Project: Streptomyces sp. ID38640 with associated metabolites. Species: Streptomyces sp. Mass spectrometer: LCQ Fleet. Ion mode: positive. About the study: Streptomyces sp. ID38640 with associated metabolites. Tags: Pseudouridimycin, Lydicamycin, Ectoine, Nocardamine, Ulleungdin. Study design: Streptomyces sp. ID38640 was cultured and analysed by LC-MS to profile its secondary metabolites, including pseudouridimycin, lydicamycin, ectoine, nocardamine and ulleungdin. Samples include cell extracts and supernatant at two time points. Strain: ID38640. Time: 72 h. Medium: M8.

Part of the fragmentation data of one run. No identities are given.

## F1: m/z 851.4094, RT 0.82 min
• 347.2555 → 11
• 365.4481 → 3
• 437.0030 → 2
• 467.3297 → 5
• 509.2676 → 31
• 510.2504 → 2
• 527.3167 → 28
• 599.5029 → 3
• 629.3810 → 10
• 671.3143 → 54
• 672.3057 → 6
• 689.3103 → 100
• 690.3846 → 8
• 731.4379 → 28
• 761.3894 → 3
• 791.2592 → 78
• 792.3649 → 12
• 833.2858 → 13

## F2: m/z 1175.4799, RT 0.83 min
• 509.2974 → 10
• 629.5009 → 4
• 671.3198 → 27
• 689.3954 → 10
• 791.2982 → 6
• 833.4141 → 46
• 851.3530 → 37
• 852.4393 → 5
• 893.4109 → 6
• 953.3931 → 25
• 954.2791 → 3
• 995.4014 → 58
• 996.5471 → 7
• 1013.4602 → 100
• 1014.3906 → 9
• 1055.2900 → 23
• 1085.4169 → 2
• 1115.3496 → 77
• 1116.3799 → 12
• 1157.4634 → 8

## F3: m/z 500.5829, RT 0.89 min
• 159.1341 → 2
• 258.1511 → 3
• 266.1703 → 2
• 327.1453 → 4
• 366.7014 → 3
• 367.3839 → 6
• 380.1690 → 3
• 413.9665 → 4
• 459.6990 → 100
• 468.3123 → 3
• 470.0335 → 2
• 476.8896 → 23
• 477.5205 → 34
• 482.4639 → 6
• 484.8710 → 2

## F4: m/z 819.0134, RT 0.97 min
• 320.9388 → 3
• 392.9789 → 4
• 423.0054 → 18
• 482.3874 → 5
• 483.0630 → 9
• 524.7476 → 11
• 528.5038 → 4
• 542.4807 → 7
• 566.9722 → 3
• 585.0084 → 100
• 624.1301 → 4
• 644.1931 → 3
• 644.9918 → 16
• 682.9396 → 6
• 689.0298 → 11
• 703.3049 → 3
• 704.2520 → 13
• 705.0071 → 16
• 705.7077 → 5
• 721.5453 → 3
• 746.2175 → 5
• 801.3273 → 3

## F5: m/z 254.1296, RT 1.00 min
• 194.1281 → 95
• 195.1909 → 100
• 219.7972 → 5
• 237.0897 → 51

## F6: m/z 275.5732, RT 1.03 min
• 228.9090 → 25
• 234.8040 → 100
• 240.3378 → 9
• 241.9531 → 21
• 252.5424 → 7
• 257.5452 → 5

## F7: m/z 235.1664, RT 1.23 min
• 69.9780 → 6
• 82.9141 → 3
• 98.0959 → 2
• 110.0442 → 78
• 123.0190 → 3
• 137.8437 → 11
• 162.0486 → 100
• 163.1280 → 4
• 166.0434 → 62
• 174.1950 → 2
• 189.9319 → 11
• 193.8001 → 22
• 207.1507 → 30
• 208.0260 → 3
• 216.9780 → 8

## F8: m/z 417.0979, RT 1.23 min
• 135.9464 → 2
• 180.9998 → 11
• 218.1570 → 3
• 224.9187 → 30
• 236.0441 → 49
• 243.0506 → 16
• 301.0609 → 4
• 306.8664 → 2
• 324.8088 → 5
• 370.8250 → 36
• 373.0163 → 100
• 381.0251 → 3
• 385.3725 → 7
• 399.2819 → 3
• 400.1660 → 3

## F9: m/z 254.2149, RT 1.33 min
• 194.1399 → 100
• 195.0934 → 75
• 211.9781 → 5
• 213.0695 → 4
• 220.1918 → 14
• 237.1627 → 23
• 238.2629 → 2

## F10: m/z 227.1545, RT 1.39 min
• 70.0108 → 6
• 84.0983 → 64
• 116.0320 → 31
• 156.1507 → 3
• 181.0425 → 11
• 209.0764 → 100
• 210.1140 → 13

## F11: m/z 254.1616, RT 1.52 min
• 165.9303 → 2
• 194.1681 → 95
• 195.1774 → 100
• 209.1453 → 3
• 220.1714 → 5
• 237.1375 → 20

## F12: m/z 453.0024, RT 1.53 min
• 181.0375 → 9
• 192.0827 → 4
• 209.0383 → 20
• 226.1868 → 24
• 227.0804 → 100
• 359.2202 → 6
• 424.0366 → 4
• 434.9201 → 8

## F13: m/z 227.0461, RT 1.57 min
• 115.9849 → 20
• 181.0810 → 21
• 208.9956 → 100

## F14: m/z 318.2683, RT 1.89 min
• 99.9759 → 6
• 153.9345 → 6
• 181.9908 → 45
• 200.0492 → 100
• 201.2154 → 11
• 299.7382 → 8

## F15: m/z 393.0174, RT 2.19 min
• 157.8775 → 3
• 168.1026 → 3
• 201.0150 → 3
• 228.9480 → 8
• 245.9590 → 100
• 264.1014 → 8
• 273.7117 → 3
• 276.0847 → 7
• 356.8833 → 5
• 358.0620 → 9
• 369.7898 → 3
• 375.0565 → 71
• 376.0435 → 17

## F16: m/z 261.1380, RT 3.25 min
• 119.0364 → 4
• 136.0338 → 100
• 146.9672 → 26
• 232.9694 → 7
• 246.2448 → 3

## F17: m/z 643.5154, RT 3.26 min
• 270.0432 → 8
• 366.1412 → 10
• 407.4406 → 10
• 425.2603 → 3
• 426.0886 → 4
• 440.0894 → 9
• 443.0844 → 11
• 444.2508 → 15
• 508.4765 → 16
• 510.4840 → 7
• 525.4675 → 43
• 543.5052 → 100
• 544.4351 → 14
• 581.5522 → 40
• 589.6342 → 4
• 597.6556 → 3
• 607.6937 → 4
• 608.6422 → 5
• 625.4528 → 17
• 626.3674 → 22

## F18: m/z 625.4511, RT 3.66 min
• 243.1114 → 20
• 379.9376 → 14
• 408.3236 → 17
• 471.3070 → 16
• 481.4157 → 36
• 491.4842 → 46
• 508.5493 → 43
• 509.3607 → 37
• 511.5195 → 15
• 525.4755 → 17
• 527.6013 → 26
• 552.4549 → 67
• 562.4457 → 100
• 563.2499 → 37
• 570.9782 → 13
• 579.8858 → 28
• 581.5110 → 52
• 589.5532 → 66
• 590.3282 → 43
• 591.6926 → 15
• 607.3729 → 57
• 608.5499 → 15

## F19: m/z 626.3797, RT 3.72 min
• 368.4467 → 21
• 408.4833 → 19
• 450.4565 → 16
• 481.3271 → 41
• 491.4933 → 41
• 492.5158 → 32
• 508.3063 → 81
• 509.3019 → 81
• 526.3775 → 15
• 552.2508 → 53
• 553.4636 → 19
• 560.5981 → 21
• 562.4276 → 100
• 563.3918 → 66
• 567.1338 → 16
• 581.4888 → 39
• 582.5314 → 24
• 589.4227 → 27
• 590.5321 → 73
• 591.5217 → 56
• 607.2829 → 93
• 608.3507 → 66

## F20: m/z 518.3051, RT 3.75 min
• 154.0045 → 13
• 182.0641 → 2
• 200.0307 → 100
• 201.1115 → 38
• 301.1639 → 14
• 317.9882 → 46
• 319.1769 → 59
• 341.0162 → 4
• 372.1715 → 4
• 381.3499 → 4
• 382.1981 → 8
• 400.2072 → 25
• 401.0644 → 4
• 413.2019 → 5
• 435.1281 → 7
• 482.9762 → 4
• 500.0148 → 3
• 501.2988 → 6

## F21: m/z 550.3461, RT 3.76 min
• 217.1325 → 3
• 235.1403 → 10
• 288.3600 → 5
• 304.1290 → 8
• 378.1583 → 2
• 389.1526 → 15
• 398.9451 → 2
• 407.1224 → 23
• 417.2242 → 88
• 435.0458 → 100
• 513.5555 → 6
• 531.9232 → 4
• 532.5643 → 6

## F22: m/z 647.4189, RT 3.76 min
• 199.0174 → 23
• 308.2399 → 27
• 419.9906 → 22
• 431.9836 → 28
• 433.1370 → 28
• 447.3298 → 49
• 459.3272 → 69
• 462.3507 → 13
• 485.2687 → 21
• 491.3739 → 34
• 500.1274 → 15
• 503.4703 → 42
• 505.6821 → 26
• 508.2841 → 16
• 521.0423 → 21
• 555.7537 → 24
• 565.3823 → 20
• 584.3279 → 15
• 585.4758 → 23
• 601.5547 → 100
• 629.0833 → 85
• 630.5668 → 32

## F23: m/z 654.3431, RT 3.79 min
• 266.0421 → 13
• 289.0470 → 14
• 293.1112 → 11
• 295.2098 → 9
• 313.0422 → 9
• 321.1374 → 12
• 391.0784 → 11
• 405.0380 → 9
• 419.9681 → 14
• 424.2425 → 21
• 439.1143 → 12
• 441.2302 → 12
• 454.3208 → 23
• 463.9044 → 9
• 477.2211 → 11
• 525.1279 → 10
• 537.3069 → 100
• 554.2352 → 62
• 591.2688 → 28
• 610.3369 → 15
• 619.1866 → 12
• 636.4876 → 49

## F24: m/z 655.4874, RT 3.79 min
• 254.0829 → 36
• 296.3329 → 24
• 363.1971 → 36
• 375.1865 → 21
• 419.2317 → 26
• 420.2142 → 38
• 472.3643 → 58
• 509.2341 → 24
• 521.1254 → 21
• 525.4479 → 49
• 537.1485 → 42
• 538.2068 → 67
• 539.1385 → 22
• 554.5662 → 34
• 555.2422 → 66
• 582.5821 → 24
• 592.3111 → 52
• 609.3878 → 32
• 619.3439 → 34
• 620.3555 → 25
• 637.2516 → 100
• 638.2615 → 48

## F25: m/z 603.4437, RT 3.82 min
• 201.0768 → 4
• 213.2645 → 2
• 219.1561 → 17
• 267.1014 → 19
• 285.0307 → 10
• 301.2003 → 3
• 319.2879 → 8
• 385.2791 → 56
• 403.4374 → 7
• 419.1986 → 64
• 470.3373 → 3
• 487.3480 → 2
• 503.2739 → 100
• 509.5789 → 8
• 581.0014 → 3
• 594.5482 → 3

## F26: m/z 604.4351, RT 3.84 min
• 185.1426 → 8
• 201.0438 → 14
• 219.1713 → 25
• 220.1218 → 5
• 267.2272 → 33
• 268.1989 → 7
• 283.2775 → 5
• 285.0712 → 7
• 301.1392 → 10
• 303.2848 → 6
• 304.1418 → 3
• 319.2396 → 21
• 367.3745 → 7
• 385.1639 → 83
• 386.3091 → 12
• 404.3658 → 3
• 419.1356 → 79
• 420.3105 → 24
• 503.3135 → 100
• 504.4297 → 31
• 585.2526 → 3
• 586.3307 → 4

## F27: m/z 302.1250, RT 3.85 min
• 101.9692 → 2
• 122.9875 → 7
• 154.1214 → 6
• 167.9221 → 5
• 185.1570 → 6
• 201.0215 → 31
• 219.0147 → 100
• 267.0638 → 21
• 283.1880 → 4
• 284.1052 → 5
• 285.3026 → 8
• 293.3087 → 3

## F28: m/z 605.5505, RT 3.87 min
• 185.9618 → 3
• 201.8254 → 4
• 203.1261 → 8
• 203.7938 → 6
• 305.3553 → 3
• 319.3051 → 17
• 345.9794 → 7
• 377.9898 → 6
• 387.4280 → 15
• 420.0207 → 8
• 421.2712 → 10
• 468.0101 → 8
• 489.9922 → 2
• 500.0862 → 5
• 505.2176 → 100
• 506.3430 → 3
• 578.4741 → 5
• 587.1633 → 5

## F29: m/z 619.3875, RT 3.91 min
• 201.0859 → 3
• 301.0013 → 2
• 319.2305 → 11
• 401.2047 → 13
• 419.2325 → 6
• 501.2387 → 3
• 519.3494 → 100
• 600.9217 → 2

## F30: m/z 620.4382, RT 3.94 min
• 201.0232 → 6
• 301.2504 → 6
• 319.2999 → 10
• 320.2437 → 3
• 401.0930 → 12
• 402.2727 → 4
• 419.2079 → 4
• 420.1072 → 2
• 519.3210 → 100
• 520.2837 → 46
